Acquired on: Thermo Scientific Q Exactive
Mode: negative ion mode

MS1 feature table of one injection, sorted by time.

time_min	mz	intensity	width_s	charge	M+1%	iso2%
6.16	475.255	4.1e4	3	-	-	-
6.16	303.181	3.8e4	2	-	-	-
6.17	105.955	3.0e5	5	-	-	-
6.17	164.039	2.4e5	5	-	-	-
6.17	128.045	9.6e4	41	-	-	-
6.17	421.244	9.4e4	6	-	-	-
6.17	193.065	8.9e4	13	-	-	-
6.17	297.153	8.9e4	7	-	-	-
6.17	244.130	8.7e4	3	-	-	-
6.17	239.060	7.1e4	16	-	-	-
6.17	153.092	6.4e4	5	-	-	-
6.17	273.134	5.4e4	5	-	-	-
6.17	125.061	4.6e4	8	-	-	-
6.17	124.040	4.2e4	25	-	-	-
6.17	331.140	4.2e4	4	-	-	-
6.17	359.171	4.1e4	6	-	-	-
6.17	301.166	4.0e4	9	-	-	-
6.17	151.051	4.0e4	6	-	-	-
6.17	215.115	3.7e4	3	-	-	-
6.17	109.030	3.7e4	3	-	-	-
6.17	361.223	3.5e4	5	-	-	-
6.18	279.092	2.7e5	13	-	-	-
6.18	163.063	5.9e4	2	-	-	-
6.18	158.909	5.5e4	20	-	-	-
6.18	129.976	5.4e4	5	-	-	-
6.18	136.040	4.8e4	50	-	-	-
6.18	326.188	3.6e4	3	-	-	-
6.18	329.161	3.4e4	6	-	-	-
6.18	127.015	3.2e4	32	-	-	-
6.19	158.989	1.6e5	28	-	-	-
6.19	123.057	1.0e5	161	-	-	-
6.19	157.994	9.4e4	28	-	-	-
6.19	243.124	5.8e4	5	-	-	-
6.19	92.034	5.0e4	8	-	-	-
6.19	387.202	4.7e4	5	-	-	-
6.19	598.954	3.9e4	9	-	-	-
6.20	156.912	2.2e5	22	-	-	-
6.20	119.976	1.4e5	16	-	-	-
6.20	163.941	8.0e4	18	-	-	-
6.20	87.020	7.9e4	17	-	-	-
6.20	450.980	6.4e4	11	-	-	-
6.20	516.951	3.8e4	10	-	-	-
6.20	83.049	3.7e4	4	-	-	-
6.20	121.039	3.5e4	3	-	-	-
6.21	159.002	2.3e5	6	-	-	-
6.21	215.051	8.9e4	13	-	-	-
6.21	164.072	8.1e4	34	-	-	-
6.21	147.022	7.2e4	3	-	-	-
6.21	196.073	4.4e4	22	-	-	-
6.21	108.046	4.2e4	26	-	-	-
6.21	166.051	3.6e4	25	-	-	-
6.22	230.039	3.1e5	8	-	-	-
6.22	116.929	2.5e5	3	-	-	-
6.22	148.906	1.7e5	3	-	-	-
6.22	145.050	1.0e5	7	-	-	-
6.22	148.970	8.8e4	7	-	-	-
6.23	147.963	7.0e4	3	-	-	-
6.24	165.038	3.8e5	19	-	-	-
6.24	150.921	1.7e5	20	-	-	-
6.24	162.940	5.4e4	6	-	-	-
6.24	97.029	4.5e4	5	-	-	-
6.25	164.042	1.6e5	17	-	-	-
6.25	236.971	1.0e5	26	-	-	-
6.25	165.939	3.9e4	12	-	-	-
6.25	94.965	3.2e4	59	-	-	-
6.26	135.045	1.3e5	571	-	-	-
6.26	101.981	1.1e5	7	-	-	-
6.26	168.003	6.7e4	7	-	-	-
6.26	256.996	4.5e4	24	-	-	-
6.26	159.103	4.2e4	32	-	-	-
6.26	118.994	3.2e4	65	-	-	-
6.27	103.025	8.2e4	17	-	-	-
6.27	368.977	8.0e4	15	-	-	-
6.27	142.925	4.7e4	13	-	-	-
6.28	88.004	2.4e5	20	-	-	-
6.28	147.023	6.0e4	5	-	-	-
6.28	98.949	3.7e4	18	-	-	-
6.28	164.984	5.2e4	18	-	-	-
6.28	183.005	4.3e4	59	-	-	-
6.28	434.948	4.1e4	13	-	-	-
6.28	122.035	3.4e4	10	-	-	-
6.28	165.067	3.4e4	15	-	-	-
6.28	158.941	3.3e4	10	-	-	-
6.29	253.086	9.5e4	12	-	-	-
6.29	130.931	8.9e4	38	-	-	-
6.29	158.911	8.1e4	23	-	-	-
6.29	161.885	7.9e4	13	-	-	-
6.29	347.103	5.3e4	12	-	-	-
6.29	145.971	4.8e4	11	-	-	-
6.29	149.024	4.8e4	101	-	-	-
6.29	201.983	4.0e4	13	-	-	-
6.29	163.040	3.1e4	48	-	-	-
6.30	159.887	2.4e5	15	-	-	-
6.30	159.939	1.5e5	16	-	-	-
6.30	145.087	5.8e4	24	-	-	-
6.30	320.092	5.4e4	12	-	-	-
6.30	132.930	4.6e4	29	-	-	-
6.31	218.006	1.9e5	24	-	-	-
6.31	145.007	5.5e4	4	-	-	-
6.31	125.855	5.4e4	5	-	-	-
6.32	158.939	2.8e5	20	-	-	-
6.32	124.984	1.5e5	11	-	-	-
6.32	72.009	6.7e4	31	-	-	-
6.32	182.893	3.8e4	12	-	-	-
6.32	139.015	3.6e4	23	-	-	-
6.32	163.882	3.6e4	13	-	-	-
6.33	122.025	4.9e4	17	-	-	-
6.33	191.020	4.6e4	22	-	-	-
6.33	135.030	4.6e4	19	-	-	-
6.33	167.016	4.0e4	12	-	-	-
6.33	200.023	3.9e4	12	-	-	-
6.33	310.935	3.1e4	8	-	-	-
6.34	202.026	1.4e5	27	-	-	-
6.34	116.035	1.1e5	22	-	-	-
6.34	202.029	7.2e4	23	-	-	-
6.34	220.996	6.4e4	26	-	-	-
6.34	161.936	6.1e4	14	-	-	-
6.34	117.929	5.8e4	17	-	-	-
6.34	149.046	4.1e4	24	-	-	-
6.34	111.009	3.8e4	20	-	-	-
6.35	146.065	3.7e5	16	-	-	-
6.35	123.946	1.1e5	7	-	-	-
6.35	135.971	9.9e4	19	-	-	-
6.35	125.945	9.4e4	6	-	-	-
6.35	145.117	7.8e4	7	-	-	-
6.35	172.958	6.4e4	16	-	-	-
6.35	165.040	6.2e4	18	-	-	-
6.35	331.050	5.7e4	16	-	-	-
6.35	161.884	5.5e4	16	-	-	-
6.35	146.059	5.3e4	18	-	-	-
6.35	235.974	4.2e4	17	-	-	-
6.35	413.053	3.1e4	9	-	-	-
6.36	116.072	3.6e5	94	-	-	-
6.36	123.858	1.3e5	6	-	-	-
6.36	147.066	9.7e4	15	-	-	-
6.36	168.013	8.3e4	15	-	-	-
6.36	167.044	7.7e4	18	-	-	-
6.36	161.082	7.4e4	14	-	-	-
6.36	213.015	5.9e4	18	-	-	-
6.36	213.150	4.5e4	92	-	-	-
6.36	271.228	3.2e4	29	-	-	-
6.37	177.077	1.2e5	13	-	-	-
6.37	125.855	9.9e4	6	-	-	-
6.37	249.047	9.0e4	16	-	-	-
6.37	145.006	8.4e4	9	-	-	-
6.37	352.946	6.3e4	18	-	-	-
6.37	90.028	5.4e4	16	-	-	-
6.37	132.819	4.0e4	9	-	-	-
6.37	159.030	3.3e4	79	-	-	-
6.37	275.114	3.3e4	14	-	-	-
6.37	216.901	3.1e4	18	-	-	-
6.38	143.046	1.6e5	12	-	-	-
6.38	196.054	1.4e5	11	-	-	-
6.38	113.025	1.0e5	40	-	-	-
6.38	164.035	4.2e4	45	-	-	-
6.38	146.054	3.5e4	12	-	-	-
6.39	141.894	6.0e4	17	-	-	-
6.39	160.061	3.4e4	8	-	-	-
6.39	134.815	3.3e4	6	-	-	-
6.40	103.040	2.8e5	71	-	-	-
6.40	127.040	1.1e5	107	-	-	-
6.40	112.923	7.8e4	19	-	-	-
6.40	289.039	4.3e4	16	-	-	-
6.40	191.092	3.9e4	15	-	-	-
6.40	181.927	3.7e4	15	-	-	-
6.40	110.036	3.7e4	45	-	-	-
6.41	234.976	2.4e5	30	-	-	-
6.41	92.975	2.1e5	40	-	-	-
6.41	203.023	1.5e5	27	-	-	-
6.41	215.092	1.1e5	164	-	-	-
6.41	203.092	6.6e4	13	-	-	-
6.41	181.917	5.6e4	23	-	-	-
6.41	313.113	4.2e4	11	-	-	-
6.41	89.941	3.9e4	20	-	-	-
6.41	101.072	3.9e4	18	-	-	-
6.41	197.055	3.3e4	8	-	-	-
6.41	154.947	3.2e4	13	-	-	-
6.42	136.862	2.0e5	12	-	-	-
6.42	123.946	1.5e5	11	-	-	-
6.42	125.945	1.2e5	6	-	-	-
6.42	134.916	5.3e4	11	-	-	-
6.42	132.917	4.9e4	14	-	-	-
6.42	150.948	3.2e4	27	-	-	-
6.43	105.955	3.1e5	28	-	-	-
6.43	99.926	2.6e5	19	-	-	-
6.43	141.895	7.5e4	21	-	-	-
6.43	125.036	4.3e4	22	-	-	-
6.43	158.082	4.1e4	31	-	-	-
6.43	143.892	3.9e4	23	-	-	-
6.43	126.020	3.7e4	17	-	-	-
6.43	219.007	3.7e4	18	-	-	-
6.43	229.108	3.5e4	50	-	-	-
6.43	119.077	3.1e4	42	-	-	-
6.44	184.919	1.7e5	11	-	-	-
6.44	179.919	1.1e5	23	-	-	-
6.44	271.888	5.6e4	15	-	-	-
6.44	102.020	4.7e4	15	-	-	-
6.44	132.982	3.1e4	22	-	-	-
6.45	174.992	2.1e5	24	-	-	-
6.45	169.051	3.1e4	94	-	-	-
